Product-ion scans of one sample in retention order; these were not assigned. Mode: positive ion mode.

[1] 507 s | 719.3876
87.0445; 5
89.0601; 13
95.0163; 8
103.0756; 100
104.0790; 6
133.0858; 6
147.0471; 12
147.1014; 19
225.0424; 7
237.0829; 9

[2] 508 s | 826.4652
89.0602; 12
91.0578; 7
103.0756; 100
104.0790; 6
133.0859; 6
147.0470; 12
147.1014; 27
225.0426; 31
226.0432; 6
227.0216; 5

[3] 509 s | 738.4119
89.0601; 6
103.0756; 100
104.0789; 5
147.0470; 13
147.1013; 22
225.0425; 29
226.0428; 5
227.0219; 5
237.0787; 9
738.4108; 4

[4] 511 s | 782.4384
89.0602; 8
91.0578; 6
103.0757; 100
104.0790; 5
133.0859; 5
147.0470; 12
147.1014; 24
225.0425; 27
226.0431; 5
237.0788; 7

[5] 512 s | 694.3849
89.0601; 6
103.0756; 100
104.0788; 5
147.0470; 10
147.1013; 26
207.0863; 5
225.0425; 24
226.0428; 5
237.0787; 11
255.0892; 5

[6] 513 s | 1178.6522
89.0601; 5
103.0756; 100
104.0790; 4
147.0471; 8
147.1014; 26
207.0864; 5
225.0425; 4
237.0786; 6
299.0610; 10

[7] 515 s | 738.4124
89.0601; 8
91.0578; 6
103.0756; 100
104.0789; 5
147.0470; 13
147.1014; 20
225.0425; 28
226.0428; 5
237.0787; 9
738.4115; 5

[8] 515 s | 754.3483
89.0601; 9
91.0577; 44
103.0756; 51
147.1013; 14
285.0091; 49
286.0093; 11
355.0692; 100
356.0696; 38
357.0673; 11
373.0796; 13

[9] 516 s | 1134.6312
103.0756; 100
104.0789; 4
147.0470; 8
147.1013; 26
181.0707; 5
207.0863; 6
225.0425; 4
237.0786; 6
299.0612; 11

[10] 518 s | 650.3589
103.0756; 100
104.0789; 5
147.0470; 4
147.1013; 23
181.0707; 4
207.0863; 7
225.0424; 21
237.0787; 15
255.0894; 5
281.1049; 5

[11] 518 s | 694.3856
89.0601; 6
91.0578; 6
103.0756; 100
104.0790; 5
147.0470; 10
147.1014; 26
225.0425; 24
226.0433; 4
237.0788; 11
255.0894; 5

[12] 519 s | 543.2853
89.0601; 6
103.0756; 100
147.0470; 5
147.1013; 12
223.0632; 6
225.0425; 9
237.0788; 35
238.0836; 8
249.0790; 8
309.2782; 6

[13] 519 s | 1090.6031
103.0756; 100
104.0789; 4
147.0470; 6
147.1014; 27
181.0708; 5
207.0864; 7
225.0425; 4
237.0787; 7
251.1126; 4
299.0611; 10

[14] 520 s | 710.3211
91.0577; 43
103.0756; 54
147.1013; 15
285.0090; 49
286.0092; 13
309.2780; 29
355.0692; 100
356.0697; 37
357.0673; 12
373.0797; 14

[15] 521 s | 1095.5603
87.0453; 3
89.0602; 5
95.0164; 5
103.0756; 73
104.0801; 5
133.0877; 3
147.0473; 5
147.1013; 18
1095.5576; 100

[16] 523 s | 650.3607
89.0601; 8
91.0578; 11
103.0757; 100
104.0790; 6
147.0471; 6
147.1014; 24
207.0866; 6
225.0425; 24
237.0789; 12
309.2782; 8

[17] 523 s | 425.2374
103.0757; 100
104.0803; 5
147.1015; 14
163.0626; 7
167.0552; 8
181.0708; 21
207.0865; 13

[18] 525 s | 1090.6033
89.0601; 4
103.0757; 100
104.0790; 4
147.0470; 5
147.1014; 23
167.0553; 4
181.0709; 4
225.0426; 5
237.0787; 6
299.0613; 18

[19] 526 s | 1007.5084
89.0602; 6
95.0163; 4
103.0756; 62
104.0789; 4
133.0860; 3
147.0469; 5
147.1013; 15
225.0424; 3
1007.5061; 100

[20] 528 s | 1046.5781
89.0601; 5
103.0756; 100
104.0789; 4
147.0470; 5
147.1013; 23
181.0708; 4
225.0425; 5
237.0788; 5
299.0611; 15

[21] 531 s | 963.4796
89.0602; 6
95.0163; 4
103.0756; 59
104.0789; 4
133.0860; 3
147.0470; 5
147.1014; 12
225.0428; 3
963.4792; 100

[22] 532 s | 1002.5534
89.0601; 4
103.0756; 100
104.0789; 5
147.0470; 5
147.1013; 21
237.0787; 4
299.0612; 13

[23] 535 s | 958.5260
89.0601; 4
103.0756; 100
104.0789; 5
147.0470; 5
147.1014; 21
181.0708; 5
225.0425; 4
237.0787; 6
299.0612; 14

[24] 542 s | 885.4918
89.0601; 11
91.0578; 5
95.0162; 7
103.0756; 100
104.0789; 6
133.0857; 6
147.0470; 7
147.1013; 20
225.0425; 5
359.0274; 4

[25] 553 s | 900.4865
89.0601; 12
95.0162; 5
103.0756; 100
104.0789; 6
133.0858; 7
147.0470; 8
147.1013; 23
167.0552; 12
225.0460; 5
299.0611; 15

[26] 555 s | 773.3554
89.0601; 5
91.0578; 2
95.0162; 5
103.0756; 48
104.0790; 3
133.0858; 3
147.0470; 5
147.1013; 11
225.0424; 2
773.3596; 100

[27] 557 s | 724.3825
89.0602; 5
103.0756; 100
104.0788; 5
147.1014; 24
167.0552; 10
207.0864; 4
225.0426; 5
237.0787; 8
299.0611; 11
311.0972; 5

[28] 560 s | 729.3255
89.0601; 6
91.0578; 3
95.0162; 5
103.0756; 50
104.0791; 3
133.0857; 4
147.0470; 6
147.1013; 11
225.0422; 3
729.3331; 100

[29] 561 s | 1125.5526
89.0601; 8
95.0164; 5
103.0756; 100
104.0790; 9
133.0858; 5
147.0471; 7
147.1014; 21
255.2316; 8
309.2789; 5
1125.5515; 88

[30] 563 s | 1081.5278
89.0601; 8
95.0164; 6
103.0756; 100
104.0790; 8
133.0857; 5
147.0473; 6
147.1014; 23
225.0420; 5
255.2313; 7
1081.5242; 100

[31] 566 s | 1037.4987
87.0444; 4
89.0601; 10
95.0163; 6
103.0757; 100
104.0789; 7
147.0470; 6
147.1014; 20
225.0427; 5
1037.4983; 93

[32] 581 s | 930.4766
89.0601; 8
91.0578; 5
95.0163; 5
103.0757; 100
104.0790; 5
147.0470; 11
147.1013; 23
167.0553; 6
239.0947; 14
299.0612; 9

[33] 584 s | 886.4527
89.0601; 8
95.0163; 5
103.0757; 100
104.0790; 5
147.0470; 10
147.1014; 23
167.0553; 6
225.0425; 4
239.0947; 12
299.0614; 9

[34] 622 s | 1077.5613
89.0610; 10
91.0580; 5
95.0163; 6
103.0756; 100
104.0790; 6
133.0861; 7
147.0471; 7
147.1034; 21
225.0426; 5
299.0621; 5

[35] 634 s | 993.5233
87.0445; 5
89.0611; 11
95.0162; 7
103.0757; 100
104.0790; 5
133.0876; 6
147.0470; 7
147.1014; 22
225.0462; 6
299.0614; 5

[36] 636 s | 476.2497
111.0454; 10
155.0701; 100
156.0748; 5
173.0808; 24
200.2370; 71
201.2433; 17
217.1096; 16
389.1844; 6
433.2066; 57
434.2172; 18

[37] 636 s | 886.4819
89.0601; 11
91.0579; 5
95.0162; 6
103.0756; 100
104.0791; 7
133.0876; 5
147.0470; 7
147.1013; 18
225.0429; 5
299.0616; 5

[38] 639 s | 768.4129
89.0601; 13
91.0578; 7
95.0163; 8
103.0756; 100
104.0791; 5
133.0860; 7
147.0474; 10
147.1016; 21
225.0463; 5
299.0664; 7

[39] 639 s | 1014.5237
87.0445; 4
89.0602; 11
95.0163; 6
103.0757; 100
104.0790; 7
133.0875; 5
147.0470; 6
147.1034; 19

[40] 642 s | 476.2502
83.0502; 5
111.0455; 16
155.0701; 100
173.0809; 23
200.2372; 77
201.2435; 20
217.1102; 17
389.1869; 14
433.2060; 70
434.2171; 16

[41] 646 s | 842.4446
87.0453; 5
89.0610; 10
95.0165; 8
103.0756; 100
104.0800; 5
133.0877; 8
147.0488; 7
147.1034; 15

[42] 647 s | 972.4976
89.0603; 8
95.0172; 7
103.0757; 100
147.1014; 20
225.0465; 5
275.1514; 4
447.3567; 5

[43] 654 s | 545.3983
200.2370; 100
201.2403; 15
270.3151; 31
271.3183; 6

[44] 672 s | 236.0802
155.0701; 53
163.0299; 21
169.9328; 14
183.9147; 20
201.9226; 27
203.9384; 15
213.9224; 100
214.0852; 15
231.9332; 12
236.0801; 64

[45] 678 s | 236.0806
155.0703; 30
163.0279; 14
169.9327; 18
183.9119; 23
201.9223; 23
203.9381; 23
213.9225; 100
219.9329; 11
231.9329; 17
236.0802; 38

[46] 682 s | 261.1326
83.0504; 13
84.9610; 13
111.0444; 21
129.0560; 12
155.0701; 100
173.0832; 32
224.8981; 32
237.9078; 45
256.8912; 13
261.1317; 51

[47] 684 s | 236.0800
155.0723; 22
163.0277; 11
169.9328; 16
173.0809; 8
183.9146; 23
201.9256; 22
203.9383; 21
213.9223; 100
231.9334; 12
236.0800; 26

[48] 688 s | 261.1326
83.0505; 12
84.9609; 15
111.0441; 26
155.0700; 100
173.0806; 34
206.8909; 12
224.9017; 12
237.9080; 35
256.8897; 13
261.1315; 58

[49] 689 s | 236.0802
155.0702; 25
163.0280; 11
169.9329; 17
183.9119; 22
201.9225; 26
203.9383; 22
213.9224; 100
219.9327; 11
231.9333; 17
236.0801; 27

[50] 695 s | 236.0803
155.0700; 21
169.9328; 17
183.9120; 26
201.9224; 28
203.9382; 25
213.9223; 100
214.0858; 10
219.9328; 10
231.9331; 17
236.0801; 22

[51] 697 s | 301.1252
84.9608; 4
206.8900; 4
251.8897; 26
254.8519; 19
254.8906; 9
256.8552; 5
256.8866; 7
267.9000; 6
277.8694; 14
301.1250; 100

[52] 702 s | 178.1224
91.0556; 14
119.0493; 49
120.0526; 5
132.9603; 6
137.9645; 5
141.9594; 6
155.9746; 34
172.9529; 8
174.9848; 23
178.1251; 100

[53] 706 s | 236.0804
155.0703; 23
163.0295; 9
169.9326; 18
183.9146; 25
201.9221; 25
203.9382; 22
213.9223; 100
219.9329; 10
231.9330; 15
236.0801; 31

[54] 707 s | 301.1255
84.9610; 3
134.1059; 3
178.8947; 3
224.9011; 5
226.8979; 4
251.8866; 10
254.8517; 6
256.8528; 5
267.9010; 4
301.1250; 100

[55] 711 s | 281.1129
89.0610; 31
107.0706; 29
175.0527; 22
193.0974; 29
219.0759; 100
220.0829; 14
231.9010; 4
237.0872; 37
253.8846; 5
259.8973; 6

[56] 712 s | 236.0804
155.0700; 25
163.0298; 10
169.9325; 18
183.9119; 23
201.9226; 27
203.9382; 25
213.9223; 100
219.9365; 11
231.9326; 19
236.0802; 28

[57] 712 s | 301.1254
80.8680; 2
155.0722; 3
218.0977; 3
226.8974; 3
236.8389; 3
251.8884; 12
254.8503; 3
256.8556; 4
277.8668; 4
301.1252; 100

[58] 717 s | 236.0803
155.0700; 26
163.0297; 11
169.9326; 16
183.9146; 24
201.9227; 30
203.9384; 19
213.9223; 100
219.9330; 12
231.9330; 15
236.0802; 28

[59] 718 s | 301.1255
84.9607; 10
87.0700; 3
131.1084; 3
155.0715; 4
206.8893; 4
224.9006; 4
254.8497; 4
254.8893; 4
269.8550; 4
301.1255; 100

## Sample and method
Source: Homo sapiens
Mass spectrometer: Q Exactive
Preparation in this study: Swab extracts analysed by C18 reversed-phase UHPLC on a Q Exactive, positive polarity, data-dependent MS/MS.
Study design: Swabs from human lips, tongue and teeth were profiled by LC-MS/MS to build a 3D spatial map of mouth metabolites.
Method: C18 RP-UHPLC, Q Exactive, positive mode
Material: mouth swab
Title: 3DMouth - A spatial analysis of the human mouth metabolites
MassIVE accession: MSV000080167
